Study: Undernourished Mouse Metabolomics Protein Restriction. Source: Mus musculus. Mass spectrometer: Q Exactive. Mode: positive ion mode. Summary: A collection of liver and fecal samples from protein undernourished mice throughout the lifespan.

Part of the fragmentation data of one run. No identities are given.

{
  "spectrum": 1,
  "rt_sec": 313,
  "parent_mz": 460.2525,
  "mz": [460.251, 126.021, 159.116, 105.070, 199.147, 93.069, 145.100, 81.070, 337.250, 224.193, 181.785, 329.040, 227.182, 68.930, 79.054, 176.028, 180.109, 121.157],
  "ab": [100, 19, 13, 11, 8, 8, 7, 7, 7, 6, 6, 6, 6, 6, 6, 6, 5, 5]
}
